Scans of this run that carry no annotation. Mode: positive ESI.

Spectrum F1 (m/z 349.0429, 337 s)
127.0405   2.2, 133.9679   2.2, 134.1108   2.4, 155.0842   2.4, 157.0036   2.3, 159.0753   2.1, 169.1092   2.5, 183.0656   3.2, 186.0155   100.0, 187.0168   10.7, 188.0106   6.6, 204.0263   2.0, 218.9928   3.3, 221.1236   2.5, 223.1110   2.0, 233.0173   2.1, 233.0842   2.1, 265.1864   2.1, 277.0325   2.1, 283.0443   2.4, 289.9062   2.0, 301.8781   2.3, 307.0283   2.0, 315.1955   3.5, 322.0825   2.2, 328.8833   2.2, 347.1812   2.7, 349.0406   53.0

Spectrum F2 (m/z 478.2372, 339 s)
101.0616   3.4, 135.0522   3.3, 147.0849   4.2, 151.0751   3.1, 163.0793   3.4, 178.0980   3.1, 179.0704   3.2, 181.0878   3.1, 185.0682   3.1, 198.0828   3.2, 208.0744   3.6, 223.0929   4.8, 233.1185   3.5, 233.9112   4.0, 237.1109   3.4, 250.1772   6.7, 251.1246   9.2, 251.1921   3.4, 270.9867   3.2, 295.1482   3.2, 321.2540   3.1, 329.1212   3.1, 331.0450   3.4, 335.1521   3.3, 337.1640   3.2, 349.2094   3.2, 363.1770   4.1, 380.8436   3.4, 401.4165   3.4, 413.2378   5.1, 414.2623   3.1, 431.1328   3.3, 462.7660   3.3, 476.2879   7.2, 476.3508   5.4, 478.2333   100.0

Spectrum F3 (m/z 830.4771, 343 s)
104.0344   2.4, 104.0669   2.1, 191.1004   2.5, 199.1121   2.7, 213.1347   3.0, 217.1429   2.4, 385.2061   2.2, 413.0801   2.3, 421.2387   2.2, 452.2137   4.6, 453.2386   2.4, 478.2419   3.8, 485.8285   2.7, 532.7903   2.3, 534.8413   2.4, 565.8082   3.0, 615.1976   2.8, 641.2466   2.1, 646.3525   2.7, 651.0057   2.3, 690.2928   2.3, 708.3450   3.4, 713.3937   3.9, 714.4079   2.7, 730.7308   2.2, 731.4080   3.5, 732.4045   3.8, 738.7260   3.0, 745.3296   2.3, 745.4207   3.6, 747.4285   3.5, 757.6420   2.8, 767.3000   2.2, 798.4715   4.5, 828.4647   5.2, 830.4683   100.0

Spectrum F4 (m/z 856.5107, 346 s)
98.9161   7.0, 130.9327   7.2, 138.0623   6.5, 202.9641   7.3, 288.9239   6.5, 341.1996   6.2, 373.0994   6.5, 374.2459   7.3, 447.2784   9.3, 481.2679   6.2, 498.0518   6.5, 507.8806   6.4, 523.2820   6.2, 534.8366   6.7, 561.7581   6.4, 567.2103   7.3, 575.8416   6.5, 619.1927   6.7, 625.6977   6.7, 636.8240   8.8, 654.2496   6.5, 672.4164   7.2, 714.8281   7.3, 755.5087   6.7, 757.4409   7.8, 762.6594   6.2, 771.4438   24.9, 772.4454   14.7, 773.4460   10.2, 790.0818   8.3, 800.4727   9.3, 823.2968   6.5, 837.6473   8.3, 853.5500   6.9, 854.4989   8.3, 856.5013   100.0

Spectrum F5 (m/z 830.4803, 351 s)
100.1107   4.6, 212.1250   3.9, 222.1251   4.7, 225.1043   3.9, 226.9535   3.9, 302.1756   3.9, 311.0976   4.6, 342.1898   5.5, 381.1547   4.1, 430.9431   5.5, 434.2507   4.0, 435.2467   4.0, 509.3132   3.9, 515.2550   4.6, 538.2397   5.8, 539.6952   3.9, 576.0383   4.1, 584.2405   4.5, 631.2170   4.4, 646.3569   3.9, 682.2953   4.1, 687.2118   4.5, 706.2715   4.3, 725.4492   4.2, 736.7429   3.9, 745.8305   4.5, 747.9682   4.6, 774.2302   4.1, 798.4551   6.9, 799.4695   4.3, 800.4733   5.4, 801.4805   4.0, 810.4332   4.6, 824.0519   4.5, 828.4726   21.8, 830.4764   100.0

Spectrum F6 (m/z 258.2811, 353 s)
110.9694   6.1, 135.0528   5.0, 155.1707   6.0, 173.0036   6.1, 179.9626   6.1, 184.9707   6.5, 189.1658   5.5, 193.1142   6.3, 196.9164   6.0, 206.9447   9.4, 208.1864   6.9, 218.9740   6.5, 220.1005   6.6, 221.1470   6.8, 228.0430   5.8, 228.1662   7.9, 240.2701   7.3, 256.2635   5.5, 256.2971   11.5, 258.2799   100.0

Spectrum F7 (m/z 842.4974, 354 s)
148.0387   5.4, 196.1015   8.1, 209.1205   7.5, 226.9482   14.3, 248.1681   9.3, 261.1402   7.5, 271.1797   9.1, 288.1427   7.9, 298.2195   7.0, 299.1758   8.1, 341.2471   11.6, 357.1497   7.1, 361.2462   7.3, 363.1760   6.6, 371.1540   7.7, 399.2775   7.1, 445.2515   7.3, 583.3256   7.1, 601.3163   6.6, 625.4009   6.2, 627.3561   9.1, 657.2153   7.1, 699.2999   9.1, 704.3829   9.1, 718.3812   7.9, 721.4733   8.5, 724.4395   7.1, 725.4669   10.4, 727.7578   7.0, 730.4341   7.5, 740.4086   7.0, 774.4721   7.5, 780.4988   7.7, 820.0840   6.8, 840.4744   40.0, 842.4924   100.0

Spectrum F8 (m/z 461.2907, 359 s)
141.1668   3.6, 158.9750   4.3, 168.0776   3.3, 203.1433   3.3, 209.0837   4.8, 211.1002   3.1, 221.1534   3.4, 229.1749   4.3, 245.1542   3.4, 249.1153   3.5, 250.1122   4.2, 251.1284   5.2, 258.1679   3.7, 267.1283   4.3, 268.0888   3.3, 284.1371   3.3, 291.1855   3.3, 300.0276   3.7, 313.1478   3.6, 315.1948   8.0, 319.1572   5.4, 331.1771   3.3, 353.2047   3.2, 363.2038   3.4, 376.2670   3.3, 385.1483   4.0, 390.1761   3.2, 391.2462   3.7, 405.1704   4.6, 422.1510   3.3, 425.2863   4.6, 427.2418   9.7, 451.7609   3.3, 459.1378   3.4, 459.2199   5.0, 461.2877   100.0

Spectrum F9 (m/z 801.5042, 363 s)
135.0502   11.9, 165.0594   10.6, 207.1363   9.1, 226.9619   7.8, 256.1754   7.6, 265.0495   9.5, 279.0229   8.5, 285.1570   8.1, 310.9072   7.8, 330.0890   7.4, 353.1773   7.6, 377.0228   16.9, 449.1066   9.3, 544.3088   9.1, 587.3171   8.1, 592.3199   7.6, 632.3259   7.6, 717.3784   8.1, 723.9931   7.6, 730.8265   10.6, 736.4709   8.7, 746.6875   7.6, 753.4467   8.5, 754.4162   7.8, 768.0323   8.7, 785.8737   7.6, 798.4623   50.6, 799.4659   49.8, 801.4993   100.0

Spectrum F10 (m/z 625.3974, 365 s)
123.1601   5.9, 147.1160   4.3, 175.1457   4.5, 214.1147   5.5, 224.1044   5.2, 224.2207   5.1, 259.8166   4.4, 294.9426   4.9, 301.1101   5.1, 311.1389   4.2, 325.9005   5.5, 327.1521   4.5, 343.2279   4.2, 347.1735   6.5, 413.1362   5.9, 460.1272   6.2, 474.1390   3.6, 505.3221   4.6, 513.2722   4.5, 563.2112   4.6, 587.1435   4.2, 587.8237   5.0, 594.3416   6.0, 609.7735   4.6, 625.3901   100.0

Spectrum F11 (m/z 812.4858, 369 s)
221.1325   5.4, 263.1355   5.8, 271.1771   6.3, 330.8824   4.9, 334.1342   5.8, 352.2140   4.8, 357.1618   4.8, 363.1145   6.0, 372.2371   7.0, 391.2144   4.6, 421.2353   4.8, 424.2799   5.4, 446.1434   4.6, 452.2473   5.9, 590.7969   6.0, 633.3391   5.3, 635.7758   4.8, 655.2031   4.9, 660.2104   5.1, 672.6753   5.1, 677.1272   4.8, 693.4329   10.9, 702.8008   4.5, 711.4206   4.8, 738.3864   5.4, 744.3149   5.3, 750.4841   4.6, 765.7583   4.5, 766.9814   4.9, 792.5186   4.6, 794.4541   4.9, 796.4736   5.1, 799.2734   5.0, 809.2640   4.8, 810.4773   5.1, 812.4772   100.0

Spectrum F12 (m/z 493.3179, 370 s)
111.0408   3.3, 167.0682   4.2, 168.0807   3.2, 176.0799   3.6, 181.0855   3.1, 189.1001   3.5, 193.1227   3.3, 204.1429   3.3, 217.1110   5.5, 219.0626   3.3, 240.9095   3.2, 249.1089   3.2, 259.1185   3.6, 260.1223   3.2, 262.9257   4.6, 268.1310   3.1, 288.9108   3.2, 292.1609   3.6, 293.1755   3.2, 309.1174   3.2, 327.1495   3.1, 332.0710   3.4, 349.2061   3.3, 356.9136   3.1, 358.2573   3.6, 361.2471   3.1, 368.1571   3.2, 381.1859   5.0, 403.2455   3.5, 404.2893   4.5, 417.1684   3.3, 421.2343   7.0, 449.2091   3.6, 454.2256   3.9, 491.2906   7.9, 493.3149   100.0

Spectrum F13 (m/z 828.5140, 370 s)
158.9674   10.3, 170.0527   9.0, 201.0522   7.2, 251.1234   7.0, 273.1077   6.9, 291.1479   6.5, 307.1469   8.1, 320.1566   7.8, 323.2266   7.8, 333.2072   6.5, 335.1501   7.6, 344.1993   6.7, 355.9179   9.4, 379.2106   7.2, 381.9285   7.0, 407.9915   6.9, 412.4217   8.0, 428.2371   8.1, 444.2494   7.4, 459.0107   7.4, 478.2128   8.0, 501.9245   7.0, 505.3146   7.4, 627.4175   9.6, 658.3986   8.5, 659.3992   6.7, 660.3923   10.9, 713.4056   8.1, 743.4558   15.0, 744.4616   15.6, 756.4535   9.9, 757.4457   8.1, 824.5139   7.6, 825.0637   6.7, 825.4640   8.0, 828.5078   100.0

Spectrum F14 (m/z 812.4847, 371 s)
135.0574   6.5, 159.0802   5.4, 226.9485   10.3, 272.0001   6.0, 288.9410   5.4, 303.1553   5.1, 350.2628   5.2, 351.0343   4.8, 353.1668   5.8, 355.1772   5.1, 393.2954   6.5, 399.0912   5.4, 402.2426   4.8, 448.2264   7.0, 599.3317   4.8, 628.3657   4.8, 655.7222   4.9, 665.4005   4.8, 690.3819   3.8, 693.4146   4.5, 694.4133   9.9, 711.4312   4.5, 711.4609   6.2, 740.4315   5.9, 750.4817   8.5, 768.4541   3.4, 769.4521   5.5, 770.5291   9.5, 784.4755   5.2, 794.4504   6.6, 796.4785   6.0, 809.4137   3.7, 810.4354   4.3, 810.5453   5.1, 812.4755   100.0

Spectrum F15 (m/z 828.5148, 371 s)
157.0957   6.6, 223.1346   6.9, 318.9857   7.9, 325.0538   6.2, 361.2336   12.3, 407.1794   6.2, 421.0797   7.9, 424.8373   6.2, 439.3419   6.7, 447.2577   9.0, 448.2474   6.4, 469.8577   6.2, 475.8649   6.6, 486.3465   6.4, 493.9873   8.1, 505.3052   7.4, 543.3723   8.3, 555.8257   6.6, 620.3428   8.3, 647.3651   6.6, 653.4765   6.4, 658.3955   13.1, 659.3909   16.1, 660.3784   8.6, 660.4067   16.9, 727.4182   7.6, 741.0273   7.1, 743.4567   25.7, 744.4576   16.9, 744.5206   13.0, 745.4391   13.6, 756.4544   9.8, 768.0174   6.7, 800.4941   6.9, 815.1284   6.9, 828.5120   100.0

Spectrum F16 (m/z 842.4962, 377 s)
179.0822   5.1, 204.1144   3.5, 220.1715   4.7, 226.9554   4.0, 229.0030   3.9, 311.1291   3.4, 331.1973   5.0, 348.1875   3.5, 348.6854   3.5, 363.0953   4.0, 406.3246   5.0, 446.9002   4.0, 481.2174   6.6, 504.2992   4.0, 532.8833   3.5, 548.7584   3.9, 598.3383   3.6, 602.2492   3.6, 619.1093   3.5, 693.4250   3.6, 705.7583   3.5, 736.6617   3.5, 752.0833   3.6, 754.8641   3.5, 758.8339   3.7, 763.8754   3.7, 764.0404   4.3, 798.9973   3.5, 800.7479   3.8, 812.4786   43.9, 813.4835   18.7, 814.4926   6.5, 815.4958   4.6, 825.0319   3.6, 840.4713   5.0, 842.4916   100.0

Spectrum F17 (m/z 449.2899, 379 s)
117.0727   8.5, 145.1045   6.3, 151.1143   7.2, 153.0645   6.8, 153.8941   6.8, 161.0982   6.4, 168.0798   12.0, 177.0451   6.1, 193.1253   6.1, 199.0954   6.4, 204.0091   7.5, 204.1203   13.2, 207.1138   7.0, 221.1124   9.5, 237.1153   7.6, 243.9322   7.0, 247.1210   6.1, 255.1257   6.3, 276.9958   6.4, 297.0594   6.7, 304.1654   29.3, 305.1672   19.1, 309.0716   7.1, 310.0626   6.0, 337.1498   6.4, 350.2077   6.8, 361.0841   6.3, 363.0307   6.0, 363.1710   5.8, 372.0969   6.1, 403.6968   6.1, 405.2858   6.5, 415.2467   6.8, 437.2376   6.3, 447.2720   6.1, 449.2866   100.0

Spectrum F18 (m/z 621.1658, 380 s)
72.9874   5.0, 133.0960   5.5, 143.0908   5.8, 149.0215   27.3, 153.0360   5.1, 183.1022   6.8, 193.0496   11.5, 215.1034   5.5, 235.0997   5.6, 267.1179   5.1, 288.0618   5.9, 289.0693   5.4, 293.1375   5.1, 331.2114   5.1, 364.2297   5.4, 377.1778   5.1, 385.0907   5.8, 386.0956   7.7, 392.2104   5.1, 395.0100   7.1, 395.1563   6.3, 403.1089   5.5, 415.8678   5.5, 424.2095   5.9, 491.8835   5.2, 496.2899   5.2, 503.2173   5.8, 505.2958   7.2, 541.0731   5.5, 577.1258   6.8, 589.1859   5.6, 590.4379   5.2, 618.3134   9.7, 619.2499   8.4, 619.3515   10.9, 621.1578   100.0

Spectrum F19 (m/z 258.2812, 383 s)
95.0897   7.3, 109.1048   5.3, 119.0853   5.1, 120.9897   4.2, 121.1014   4.1, 135.1219   5.3, 137.1003   5.2, 140.1089   4.0, 149.1290   4.6, 161.9394   5.0, 161.9749   5.1, 165.1643   5.3, 179.1431   4.5, 179.9660   5.5, 200.1130   5.1, 204.9822   4.0, 223.1432   6.0, 230.1334   5.7, 234.1362   5.8, 234.2123   4.0, 236.0159   5.1, 241.2055   4.5, 247.1207   4.5, 255.9971   6.6, 256.2632   7.6, 256.2994   49.4, 258.2807   100.0

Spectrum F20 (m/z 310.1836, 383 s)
93.9191   5.7, 107.0852   4.2, 115.0548   3.2, 123.0409   3.6, 135.0502   3.3, 159.0599   5.3, 161.1046   3.6, 163.1477   2.7, 164.0739   3.4, 186.0766   4.4, 187.1478   3.1, 193.0918   4.0, 197.0195   3.2, 198.9715   3.5, 217.1192   3.7, 225.1277   3.3, 263.2220   3.5, 272.2459   3.4, 296.1266   4.0, 307.1426   3.1, 307.2124   4.0, 308.1515   3.3, 308.1856   2.6, 308.2319   2.9, 310.1807   100.0

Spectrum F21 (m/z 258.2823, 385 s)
102.1408   8.8, 166.1660   8.4, 178.9860   7.3, 188.9820   6.7, 189.1591   7.9, 217.8941   7.5, 219.1033   9.2, 256.2646   8.8, 256.2975   21.1, 258.2798   100.0

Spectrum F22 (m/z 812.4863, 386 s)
220.0972   0.6, 274.1390   0.8, 288.1527   0.6, 417.4356   0.6, 443.2629   0.5, 448.2386   1.0, 571.3132   0.6, 598.3510   0.6, 599.3514   0.7, 690.3690   1.2, 693.4212   2.5, 694.4260   2.0, 704.3810   1.2, 711.4316   0.6, 712.4361   0.6, 750.4716   1.7, 751.4763   1.2, 752.4879   0.5, 768.4666   0.8, 769.4603   0.6, 794.4634   1.7, 795.4743   0.5, 796.4918   0.5, 809.4980   0.8, 810.4754   1.4, 812.4772   100.0

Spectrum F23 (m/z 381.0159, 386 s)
135.0502   4.7, 149.0974   4.6, 153.0337   22.8, 154.0434   9.4, 167.0625   4.8, 186.0132   55.1, 187.0133   12.0, 199.8737   5.2, 217.9877   100.0, 218.9903   7.9, 219.8817   5.7, 219.9829   12.0, 221.1348   4.9, 227.1779   4.3, 235.0079   6.0, 250.9686   7.6, 253.1422   5.7, 270.1122   4.3, 291.0385   4.6, 294.0307   5.0, 295.0144   4.5, 299.1069   4.9, 317.0677   61.4, 318.0751   9.5, 319.0676   7.9, 320.0647   5.6, 327.0586   4.8, 329.2579   4.4, 334.6793   4.9, 341.2323   6.0, 355.6616   4.8, 362.0296   4.8, 364.9400   4.4, 379.1862   4.3, 379.2511   7.8, 381.0122   92.1

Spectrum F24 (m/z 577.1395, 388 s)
119.0840   5.4, 149.0233   92.7, 150.0274   11.8, 165.0494   6.6, 177.0582   6.7, 183.0688   6.1, 193.0479   18.8, 193.1114   7.6, 219.0623   7.2, 220.0667   6.4, 221.1173   7.5, 222.1337   5.4, 223.1017   5.8, 254.0458   6.6, 292.8412   6.1, 299.2036   6.3, 332.1901   6.6, 335.2260   7.6, 339.1072   5.8, 341.0607   6.6, 356.7138   6.0, 359.0761   6.3, 367.0778   9.9, 385.0938   28.2, 386.0995   12.5, 399.2580   6.9, 416.0099   6.4, 431.1202   6.7, 440.1471   6.7, 467.2121   6.1, 472.5792   7.9, 495.1555   5.7, 507.1453   6.3, 534.9609   5.7, 542.2451   6.4, 577.1323   100.0

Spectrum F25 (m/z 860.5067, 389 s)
158.9646   8.1, 159.0851   6.3, 183.1211   5.5, 197.0826   10.2, 240.9400   6.6, 243.9430   5.3, 263.1190   4.9, 273.1895   6.8, 275.1504   4.9, 276.7871   6.0, 284.9323   5.3, 300.9068   5.7, 304.1401   5.3, 355.1818   5.0, 393.8440   5.3, 404.2527   5.8, 412.8860   5.4, 430.9013   5.3, 436.3472   5.1, 439.2081   5.8, 557.3326   5.4, 577.1315   5.9, 599.1199   12.5, 665.7595   7.1, 712.3825   6.0, 741.4360   9.1, 744.7266   5.4, 765.2891   5.3, 816.4525   6.0, 843.5161   5.4, 850.5424   5.3, 856.5039   8.6, 857.5179   5.4, 857.5675   5.9, 858.5050   11.7, 860.4990   100.0

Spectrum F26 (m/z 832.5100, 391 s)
167.1731   14.6, 224.1073   14.3, 225.1573   13.4, 226.9512   12.2, 228.1556   16.4, 257.0233   12.5, 288.1593   12.8, 332.8319   13.7, 343.1724   13.1, 345.2217   13.7, 371.1866   14.0, 393.0340   12.2, 402.2615   14.6, 424.9069   12.5, 425.3122   12.5, 466.3083   14.9, 495.2521   12.5, 533.3342   14.3, 543.7933   13.4, 580.2957   13.1, 599.1107   24.9, 647.3736   18.2, 711.3881   13.4, 715.4212   26.4, 716.0620   12.5, 716.4269   22.8, 747.4492   17.9, 753.7086   12.5, 783.4705   15.5, 787.5928   14.9, 828.4506   36.2, 828.5046   47.7, 828.9932   13.7, 829.4520   26.4, 829.5049   43.5, 830.4628   100.0

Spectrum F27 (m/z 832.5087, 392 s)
158.9620   57.0, 205.1219   26.1, 228.1613   31.7, 235.0813   28.2, 243.9304   30.3, 249.1147   28.2, 250.1776   33.8, 266.1688   32.4, 288.9237   32.4, 289.9226   26.8, 297.2203   35.2, 317.1573   35.2, 335.1275   28.2, 401.2775   28.9, 436.3636   41.6, 452.2209   27.5, 466.0811   27.5, 475.3088   34.5, 554.2729   33.1, 600.2424   28.2, 604.7173   29.6, 648.3901   40.2, 673.4242   29.6, 687.4557   31.0, 696.3978   29.6, 714.3922   27.5, 715.4294   33.8, 716.4223   46.5, 723.8759   26.1, 746.0519   28.9, 747.4474   50.0, 828.4443   54.2, 828.5098   42.3, 829.4456   43.7, 829.5242   50.7, 830.4638   100.0

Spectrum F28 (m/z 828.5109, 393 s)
151.0725   15.3, 196.0709   18.1, 219.1387   16.5, 225.7464   14.9, 226.9621   18.9, 259.0859   15.3, 288.9170   16.5, 323.2331   14.9, 371.1564   15.7, 394.3258   15.7, 420.9077   18.9, 424.1971   16.5, 435.2251   19.7, 452.2021   32.1, 467.2334   17.3, 475.2983   32.1, 481.8442   16.1, 505.3314   15.3, 591.2601   23.3, 616.3529   16.1, 619.9306   15.3, 647.3680   22.9, 648.3671   25.7, 709.3572   16.5, 715.4230   42.2, 723.7260   20.5, 725.4779   18.1, 733.4302   20.1, 735.4186   17.3, 743.4658   28.1, 747.4504   16.1, 780.5034   16.1, 784.4288   27.7, 800.3693   22.1, 824.0789   19.7, 828.5033   100.0

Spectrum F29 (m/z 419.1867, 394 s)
95.0859   9.2, 144.0949   6.8, 145.0987   11.2, 159.1177   7.5, 161.1072   7.9, 168.0767   18.7, 174.0177   6.4, 175.0774   7.3, 179.1059   6.7, 180.1513   6.8, 188.0720   6.7, 189.0895   11.2, 190.0984   7.0, 191.1195   7.6, 194.0944   6.7, 204.1156   24.3, 210.1205   6.8, 222.1266   7.6, 225.1098   6.4, 235.1332   6.5, 258.0472   7.0, 276.1382   6.7, 289.6990   8.2, 299.8924   6.7, 303.9351   7.3, 307.1462   6.4, 314.7092   6.5, 315.1931   6.4, 321.1752   11.7, 335.1793   8.2, 337.1514   6.5, 390.3441   10.3, 408.6985   9.0, 416.3043   8.1, 417.2190   6.7, 419.1826   100.0

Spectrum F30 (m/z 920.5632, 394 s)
167.0164   30.4, 262.0738   39.1, 403.9524   33.0, 420.8668   33.9, 424.8926   22.6, 451.8781   31.3, 475.2898   33.0, 478.8518   34.8, 522.2623   43.5, 565.9792   30.4, 583.8835   33.9, 588.8428   33.0, 678.0115   31.3, 789.9893   60.9, 802.3413   35.6, 857.5165   27.8, 876.4093   29.6, 920.5648   100.0

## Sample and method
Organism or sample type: Cyanobacteria
MS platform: maXis
Preparation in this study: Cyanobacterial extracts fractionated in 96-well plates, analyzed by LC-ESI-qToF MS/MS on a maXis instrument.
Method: LC-ESI-qToF MS/MS, maXis
Data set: Cyanobacteria
Accession: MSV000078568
